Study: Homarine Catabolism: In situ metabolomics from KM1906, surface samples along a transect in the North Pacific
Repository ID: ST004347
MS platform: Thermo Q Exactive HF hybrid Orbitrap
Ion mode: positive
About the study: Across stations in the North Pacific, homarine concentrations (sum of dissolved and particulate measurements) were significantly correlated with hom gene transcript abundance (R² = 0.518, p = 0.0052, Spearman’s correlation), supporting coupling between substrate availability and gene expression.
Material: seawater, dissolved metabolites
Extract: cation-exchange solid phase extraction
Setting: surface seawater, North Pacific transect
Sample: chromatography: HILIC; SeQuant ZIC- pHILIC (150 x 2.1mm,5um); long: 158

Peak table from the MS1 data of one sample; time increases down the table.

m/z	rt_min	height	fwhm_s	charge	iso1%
552.871	11.04	5.7e4	18	1	36
401.887	11.04	5.6e4	32	-	-
277.098	11.04	3.9e4	10	-	-
227.256	11.04	2.4e4	7	-	-
75.094	11.04	2.2e4	92	-	-
304.900	11.04	2.0e4	28	-	-
172.097	11.04	2.0e4	49	-	-
140.082	11.04	2.0e4	108	-	-
117.102	11.04	2.0e4	13	-	-
89.060	11.04	1.9e4	7	-	-
135.067	11.04	1.8e4	10	-	-
198.149	11.04	1.8e4	13	-	-
114.066	11.06	9.6e4	16	-	-
90.092	11.06	7.6e4	102	-	-
275.928	11.06	2.7e4	54	-	-
82.066	11.06	2.3e4	24	-	-
73.085	11.06	2.1e4	9	-	-
219.936	11.06	2.0e4	7	-	-
158.081	11.06	2.0e4	62	-	-
126.053	11.06	1.7e4	6	-	-
100.040	11.06	1.6e4	7	-	-
399.891	11.07	5.8e4	119	-	-
352.909	11.07	4.5e4	125	-	-
67.042	11.07	2.9e4	16	-	-
477.869	11.07	2.7e4	29	-	-
195.088	11.07	2.2e4	52	-	-
547.916	11.07	1.9e4	6	-	-
360.324	11.07	1.8e4	12	-	-
92.071	11.07	1.8e4	13	-	-
139.075	11.07	1.7e4	11	-	-
252.045	11.07	1.6e4	10	-	-
458.804	11.07	1.6e4	8	-	-
220.925	11.09	1.8e4	21	-	-
202.180	11.09	1.7e4	26	-	-
536.781	11.09	1.7e4	12	-	-
258.110	11.10	6.4e4	14	-	-
77.039	11.10	3.1e4	16	-	-
390.964	11.10	2.4e4	41	-	-
109.076	11.10	2.1e4	109	-	-
66.035	11.10	2.1e4	41	-	-
343.154	11.10	1.7e4	7	-	-
60.058	11.12	6.6e4	104	-	-
151.061	11.12	6.4e4	14	-	-
176.034	11.12	2.3e4	15	-	-
115.050	11.12	2.2e4	14	-	-
115.087	11.12	2.1e4	33	-	-
102.067	11.12	2.0e4	30	-	-
288.289	11.12	1.8e4	19	-	-
360.852	11.12	1.8e4	13	-	-
416.847	11.13	6.1e4	36	-	-
191.111	11.13	1.7e4	20	-	-
240.087	11.13	1.7e4	4	-	-
209.153	11.13	1.6e4	23	-	-
194.045	11.15	9.9e4	19	-	-
140.037	11.15	2.2e4	88	-	-
139.988	11.15	2.0e4	65	-	-
210.196	11.15	1.9e4	17	-	-
356.279	11.15	1.8e4	70	-	-
392.960	11.16	2.2e4	18	-	-
358.877	11.16	2.0e4	21	-	-
316.954	11.16	1.6e4	6	-	-
212.212	11.16	1.6e4	19	-	-
210.998	11.18	6.6e4	18	-	-
140.047	11.18	4.8e4	17	-	-
278.995	11.18	2.4e4	78	-	-
188.128	11.18	1.9e4	13	-	-
354.939	11.18	1.9e4	19	-	-
148.034	11.18	1.7e4	7	-	-
206.102	11.19	7.0e4	24	-	-
139.027	11.19	5.2e4	76	-	-
338.870	11.19	4.8e4	127	-	-
191.040	11.19	3.8e4	19	-	-
204.123	11.19	2.2e4	17	-	-
186.197	11.19	1.7e4	7	-	-
151.048	11.19	1.7e4	12	-	-
177.025	11.21	4.1e4	19	-	-
238.986	11.21	2.5e4	33	-	-
101.079	11.21	1.6e4	8	-	-
161.009	11.23	2.5e4	40	-	-
420.332	11.23	1.8e4	20	-	-
476.814	11.23	1.6e4	12	-	-
282.118	11.24	5.0e4	14	-	-
300.977	11.24	2.3e4	34	-	-
129.077	11.24	2.1e4	6	-	-
102.055	11.24	2.0e4	27	-	-
166.013	11.24	1.9e4	8	-	-
140.107	11.24	1.7e4	25	-	-
162.029	11.24	1.7e4	11	-	-
171.076	11.26	3.5e4	15	-	-
210.040	11.26	1.6e4	10	-	-
161.128	11.27	2.9e4	55	-	-
92.071	11.27	1.6e4	7	-	-
204.087	11.29	3.0e4	16	-	-
368.097	11.30	2.1e4	54	-	-
353.906	11.32	2.7e4	35	-	-
369.135	11.32	2.0e4	22	-	-
116.002	11.32	1.9e4	21	-	-
260.055	11.32	1.7e4	25	-	-
333.129	11.33	8.9e4	15	-	-
161.092	11.33	2.9e4	24	-	-
188.128	11.33	1.8e4	12	-	-
255.061	11.33	1.7e4	12	-	-
125.038	11.35	2.2e4	88	-	-
377.042	11.35	1.8e4	18	-	-
185.154	11.35	1.6e4	6	-	-
82.066	11.36	1.9e4	66	-	-
202.180	11.36	1.7e4	23	-	-
76.076	11.36	1.6e4	38	-	-
634.966	11.38	3.3e4	18	-	-
374.040	11.38	2.6e4	20	-	-
416.051	11.38	1.7e4	16	-	-
509.010	11.40	8.0e4	15	-	-
530.992	11.40	5.2e4	18	-	-
168.029	11.40	3.7e4	18	-	-
727.085	11.40	3.7e4	12	-	-
556.988	11.40	3.5e4	15	-	-
570.985	11.40	2.6e4	21	-	-
128.082	11.40	2.4e4	24	-	-
765.071	11.40	2.4e4	14	-	-
311.124	11.40	2.1e4	15	-	-
396.395	11.40	2.0e4	89	-	-
564.142	11.40	1.9e4	8	-	-
169.086	11.40	1.6e4	46	-	-
352.058	11.41	9.6e4	17	-	-
705.104	11.41	3.8e4	11	-	-
360.150	11.41	2.9e4	60	-	-
391.011	11.41	2.4e4	14	-	-
189.087	11.41	2.2e4	24	-	-
476.000	11.41	2.2e4	18	-	-
749.067	11.41	2.1e4	10	-	-
149.117	11.41	1.7e4	16	-	-
452.018	11.41	1.7e4	8	-	-
284.295	11.41	1.6e4	13	-	-
656.948	11.43	2.2e4	15	-	-
183.160	11.44	3.3e4	94	-	-
433.033	11.44	2.4e4	15	-	-
510.011	11.44	1.8e4	13	-	-
147.096	11.46	4.9e4	16	-	-
151.097	11.46	1.7e4	33	-	-
430.036	11.46	1.7e4	13	-	-
60.058	11.47	5.4e4	5	-	-
419.001	11.47	4.6e4	17	-	-
182.045	11.47	3.6e4	17	-	-
183.102	11.47	2.2e4	25	-	-
712.943	11.47	1.8e4	14	-	-
288.290	11.47	1.7e4	13	-	-
547.916	11.47	1.7e4	10	-	-
185.117	11.47	1.7e4	16	-	-
358.201	11.47	1.6e4	33	-	-
357.098	11.47	1.6e4	15	-	-
137.035	11.47	1.6e4	7	-	-
184.083	11.49	3.2e4	17	-	-
648.962	11.49	2.6e4	19	-	-
145.097	11.49	2.3e4	20	-	-
340.035	11.49	2.2e4	15	-	-
578.971	11.49	2.2e4	15	-	-
272.143	11.49	1.7e4	12	-	-
139.075	11.50	1.8e4	14	-	-
477.869	11.52	1.9e4	55	-	-
216.159	11.52	1.6e4	14	-	-
141.074	11.54	1.8e4	26	-	-
103.051	11.55	8.8e4	17	-	-
309.108	11.55	2.2e4	14	-	-
80.948	11.55	1.7e4	55	-	-
358.877	11.55	1.7e4	13	-	-
174.113	11.55	1.6e4	20	-	-
105.043	11.57	6.0e4	143	-	-
60.058	11.57	5.5e4	11	-	-
72.045	11.58	4.6e4	17	-	-
192.087	11.60	1.7e4	28	-	-
140.037	11.62	1.9e4	66	-	-
134.019	11.62	1.8e4	12	-	-
117.066	11.63	8.2e4	25	-	-
150.014	11.65	9.5e4	17	-	-
131.082	11.65	2.0e4	14	-	-
353.936	11.65	1.8e4	14	-	-
88.040	11.65	1.8e4	25	-	-
118.050	11.66	2.1e4	13	-	-
87.045	11.66	2.0e4	32	-	-
153.077	11.66	1.7e4	61	-	-
225.967	11.70	2.6e4	23	-	-
274.932	11.71	2.8e4	89	-	-
366.109	11.71	2.8e4	33	-	-
630.848	11.71	2.1e4	26	-	-
265.960	11.71	1.8e4	16	-	-
315.950	11.73	4.9e4	21	-	-
331.091	11.73	1.6e4	10	-	-
452.881	11.73	1.6e4	23	-	-
382.877	11.74	5.2e4	56	-	-
254.061	11.74	2.5e4	15	-	-
257.010	11.74	2.2e4	14	-	-
154.017	11.76	8.5e4	17	-	-
159.996	11.76	5.1e4	20	-	-
326.020	11.76	3.8e4	18	-	-
180.062	11.76	3.1e4	18	-	-
217.017	11.76	2.4e4	18	-	-
230.045	11.76	2.3e4	13	-	-
328.978	11.76	2.0e4	19	-	-
289.121	11.76	1.9e4	15	-	-
100.040	11.76	1.6e4	24	-	-
